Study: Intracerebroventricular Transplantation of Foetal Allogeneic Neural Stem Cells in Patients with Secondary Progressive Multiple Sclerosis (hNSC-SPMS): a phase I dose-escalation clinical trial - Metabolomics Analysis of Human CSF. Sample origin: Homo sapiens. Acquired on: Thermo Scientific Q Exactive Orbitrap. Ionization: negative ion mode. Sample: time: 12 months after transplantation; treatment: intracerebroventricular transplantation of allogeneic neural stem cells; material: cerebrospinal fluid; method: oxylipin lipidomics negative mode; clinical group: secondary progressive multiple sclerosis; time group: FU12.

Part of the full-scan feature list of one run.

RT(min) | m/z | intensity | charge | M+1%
4.89 | 108.0441 | 3.4e4 | - | -
4.89 | 429.2973 | 3.4e4 | - | -
4.89 | 226.0111 | 2.9e4 | - | -
4.89 | 154.0499 | 2.5e4 | - | -
4.89 | 231.9315 | 2.2e4 | - | -
4.89 | 142.0499 | 2.1e4 | - | -
4.90 | 485.0380 | 6.1e4 | - | -
4.90 | 249.1493 | 5.5e4 | - | -
4.90 | 123.0552 | 5.0e4 | - | -
4.90 | 138.0549 | 3.5e4 | - | -
4.90 | 137.0345 | 2.4e4 | - | -
4.90 | 187.1333 | 2.4e4 | - | -
4.90 | 127.0136 | 2.3e4 | - | -
4.90 | 509.0646 | 2.2e4 | - | -
4.90 | 242.9431 | 2.2e4 | - | -
4.90 | 168.0657 | 2.1e4 | - | -
4.90 | 213.1492 | 5.9e4 | - | -
4.90 | 293.1798 | 3.8e4 | - | -
4.90 | 156.8939 | 3.6e4 | - | -
4.90 | 744.1405 | 2.1e4 | 1 | 72
4.91 | 337.2058 | 1.0e5 | 1 | 22
4.91 | 289.9369 | 2.8e4 | - | -
4.91 | 257.2124 | 2.6e4 | - | -
4.91 | 597.0811 | 1.6e5 | 1 | 57
4.91 | 566.3466 | 4.4e4 | - | -
4.91 | 192.9280 | 2.9e4 | - | -
4.91 | 182.0815 | 2.5e4 | - | -
4.92 | 369.3010 | 5.6e4 | 1 | 25
4.92 | 275.1504 | 5.2e4 | - | -
4.92 | 201.0376 | 3.4e4 | - | -
4.92 | 161.8931 | 2.3e4 | - | -
4.92 | 201.1127 | 2.1e4 | - | -
4.93 | 467.1234 | 5.4e4 | 1 | 37
4.93 | 520.3855 | 2.1e4 | - | -
4.93 | 249.9782 | 2.0e4 | - | -
4.93 | 445.3171 | 3.7e4 | - | -
4.94 | 526.0909 | 2.7e4 | - | -
4.94 | 509.1006 | 2.9e5 | 1 | 38
4.94 | 301.0058 | 2.7e5 | - | -
4.94 | 499.0722 | 2.6e5 | 1 | 37
4.94 | 419.0509 | 2.0e5 | 1 | 29
4.94 | 441.0327 | 1.4e5 | 1 | 27
4.94 | 343.0527 | 1.4e5 | - | -
4.94 | 553.1273 | 1.1e5 | 1 | 40
4.94 | 271.0131 | 4.5e4 | - | -
4.94 | 377.0382 | 4.4e4 | - | -
4.94 | 608.3185 | 4.2e4 | - | -
4.94 | 302.0051 | 4.0e4 | - | -
4.94 | 491.0905 | 3.9e4 | - | -
4.94 | 480.3092 | 3.4e4 | - | -
4.94 | 689.0928 | 3.4e4 | - | -
4.94 | 567.1428 | 3.2e4 | - | -
4.94 | 530.3023 | 3.1e4 | - | -
4.94 | 347.0114 | 2.8e4 | - | -
4.94 | 345.0495 | 2.1e4 | - | -
4.94 | 475.1749 | 2.1e4 | - | -
4.95 | 645.0661 | 2.2e5 | 1 | 51
4.95 | 407.1874 | 1.2e5 | 1 | 20
4.95 | 228.9658 | 1.0e5 | - | -
4.95 | 347.2440 | 1.0e5 | 1 | 24
4.95 | 635.0369 | 7.3e4 | 1 | 50
4.95 | 509.0090 | 7.2e4 | 1 | 34
4.95 | 583.0291 | 7.0e4 | 1 | 59
4.95 | 418.9586 | 3.6e4 | - | -
4.95 | 667.0477 | 3.4e4 | - | -
4.95 | 341.2699 | 3.4e4 | - | -
4.95 | 337.2155 | 3.3e4 | - | -
4.95 | 594.1231 | 3.1e4 | - | -
4.95 | 397.1586 | 3.0e4 | - | -
4.95 | 396.3118 | 2.8e4 | - | -
4.95 | 409.1361 | 2.7e4 | - | -
4.95 | 541.0367 | 2.4e4 | - | -
4.95 | 713.0539 | 2.3e4 | - | -
4.96 | 648.1101 | 2.9e4 | - | -
4.96 | 299.2592 | 5.8e4 | 1 | 26
4.96 | 647.1080 | 4.0e4 | - | -
4.96 | 164.8946 | 2.7e4 | - | -
4.96 | 649.1069 | 2.7e4 | - | -
4.97 | 269.2123 | 1.4e5 | 1 | 18
4.97 | 261.1345 | 6.3e4 | - | -
4.97 | 567.4381 | 3.1e5 | 1 | 36
4.97 | 635.4257 | 4.4e4 | 1 | 39
4.97 | 585.4489 | 2.4e4 | - | -
4.98 | 307.1951 | 6.5e4 | - | -
4.98 | 627.4959 | 2.8e4 | - | -
4.99 | 381.2319 | 6.2e4 | - | -
5.00 | 597.0811 | 1.6e5 | 1 | 54
5.00 | 423.0742 | 1.4e5 | 1 | 36
5.00 | 643.0867 | 5.7e4 | 1 | 61
5.00 | 472.3280 | 4.0e4 | - | -
5.00 | 173.1174 | 3.6e4 | - | -
5.00 | 165.2612 | 3.5e4 | - | -
5.00 | 148.0506 | 2.2e4 | - | -
5.01 | 227.1651 | 2.9e4 | - | -
5.01 | 526.0913 | 2.3e4 | - | -
5.01 | 237.0438 | 2.3e4 | - | -
5.01 | 253.0752 | 2.1e4 | - | -
5.01 | 419.0510 | 3.1e5 | 1 | 34
5.01 | 343.0527 | 2.3e5 | 1 | 22
5.01 | 499.0724 | 2.2e5 | 1 | 41
5.01 | 441.0327 | 1.8e5 | 1 | 30
5.01 | 228.9659 | 1.6e5 | - | -
5.01 | 553.1275 | 8.9e4 | 1 | 41
5.01 | 271.0132 | 8.4e4 | - | -
5.01 | 302.0050 | 7.9e4 | - | -
5.01 | 377.0386 | 5.7e4 | - | -
5.01 | 303.0025 | 5.3e4 | - | -
5.01 | 347.0115 | 5.2e4 | - | -
5.01 | 727.4433 | 3.4e4 | - | -
5.01 | 229.9651 | 2.8e4 | - | -
5.01 | 389.0587 | 2.3e4 | - | -
5.01 | 391.0916 | 2.2e4 | - | -
5.02 | 224.0321 | 1.0e5 | - | -
5.02 | 593.4539 | 7.8e4 | 1 | 40
5.02 | 463.2341 | 6.5e4 | - | -
5.02 | 411.1581 | 4.1e4 | - | -
5.02 | 199.1333 | 4.1e4 | - | -
5.02 | 425.2583 | 3.5e4 | - | -
5.02 | 255.1963 | 3.3e4 | - | -
5.02 | 566.3466 | 3.0e5 | 1 | 29
5.02 | 255.2330 | 2.3e5 | 1 | 17
5.02 | 226.0064 | 1.8e5 | 1 | 9
5.02 | 347.2441 | 1.4e5 | 1 | 20
5.02 | 283.2644 | 1.3e5 | 1 | 20
5.02 | 227.0040 | 1.2e5 | - | -
5.02 | 544.3858 | 1.2e5 | 1 | 31
5.02 | 227.2013 | 7.7e4 | - | -
5.02 | 299.2017 | 7.2e4 | - | -
5.02 | 323.2205 | 5.3e4 | - | -
5.02 | 337.2152 | 5.1e4 | - | -
5.02 | 446.1610 | 4.1e4 | - | -
5.02 | 634.3344 | 3.8e4 | - | -
5.02 | 452.2785 | 3.1e4 | - | -
5.02 | 303.9887 | 2.6e4 | - | -
5.02 | 506.3245 | 2.4e4 | - | -
5.02 | 469.2840 | 2.3e4 | - | -
5.02 | 241.2169 | 2.2e4 | - | -
5.02 | 132.9223 | 2.2e4 | - | -
5.03 | 613.0753 | 7.6e4 | 1 | 52
5.03 | 451.0587 | 3.5e4 | - | -
5.03 | 247.1185 | 2.4e4 | - | -
5.03 | 351.2519 | 2.1e4 | - | -
5.03 | 185.0813 | 2.0e4 | - | -
5.04 | 647.1099 | 2.4e5 | 1 | 53
5.04 | 307.0473 | 6.2e4 | - | -
5.04 | 651.1053 | 5.2e4 | - | -
5.04 | 653.4069 | 4.8e4 | 1 | 40
5.04 | 159.0085 | 3.7e4 | - | -
5.04 | 674.1287 | 3.4e4 | 1 | 55
5.04 | 316.0572 | 3.0e4 | - | -
5.04 | 701.1658 | 2.5e4 | - | -
5.04 | 356.1869 | 2.4e4 | - | -
5.04 | 129.9746 | 2.2e4 | - | -
5.04 | 208.9757 | 2.1e4 | - | -
5.04 | 509.1005 | 1.0e5 | 1 | 39
5.04 | 233.0281 | 3.7e4 | - | -
5.04 | 429.2858 | 3.3e4 | - | -
5.04 | 291.0162 | 2.5e4 | - | -
5.05 | 523.0623 | 3.1e5 | 1 | 43
5.05 | 569.0677 | 1.6e5 | 1 | 41
5.05 | 433.0119 | 5.7e4 | 1 | 37
5.05 | 373.0622 | 5.6e4 | - | -
5.05 | 559.0386 | 4.6e4 | - | -
5.05 | 561.0364 | 3.8e4 | - | -
5.05 | 238.6727 | 3.2e4 | - | -
5.05 | 560.0396 | 2.8e4 | - | -
5.05 | 451.0229 | 2.4e4 | - | -
5.06 | 375.0250 | 8.0e4 | 1 | 27
5.06 | 342.2650 | 3.1e4 | - | -
5.06 | 131.0337 | 2.3e4 | - | -
5.06 | 359.0107 | 2.8e4 | - | -
5.07 | 299.2592 | 5.1e4 | - | -
5.07 | 465.1111 | 3.0e4 | - | -
5.07 | 171.0656 | 2.4e4 | - | -
5.07 | 483.0409 | 1.6e5 | 1 | 35
5.07 | 537.0960 | 7.2e4 | 1 | 37
5.07 | 502.3754 | 4.8e4 | - | -
5.07 | 222.6790 | 4.4e4 | - | -
5.07 | 551.1114 | 2.9e4 | - | -
5.07 | 164.8181 | 2.8e4 | - | -
5.07 | 508.0314 | 2.5e4 | - | -
5.07 | 168.1021 | 2.2e4 | - | -
5.07 | 509.0282 | 2.2e4 | - | -
5.08 | 127.0370 | 2.3e4 | - | -
5.09 | 531.3177 | 8.4e4 | 1 | 22
5.10 | 643.1418 | 6.7e4 | 1 | 57
5.10 | 643.0586 | 3.2e4 | - | -
5.10 | 533.0052 | 3.1e4 | - | -
5.10 | 317.0187 | 2.9e4 | - | -
5.10 | 278.9303 | 2.1e4 | - | -
5.10 | 453.0366 | 2.9e5 | 1 | 23
5.10 | 539.0935 | 2.4e5 | 1 | 45
5.10 | 347.0113 | 2.4e5 | 1 | 20
5.10 | 232.9244 | 2.2e5 | - | -
5.10 | 671.1002 | 2.2e5 | 1 | 50
5.10 | 602.0893 | 1.8e5 | 1 | 42
5.10 | 465.0561 | 1.5e5 | 1 | 28
5.10 | 418.9591 | 1.5e5 | 1 | 39
5.10 | 699.0767 | 1.4e5 | 1 | 58
5.10 | 350.9699 | 1.4e5 | 1 | 26
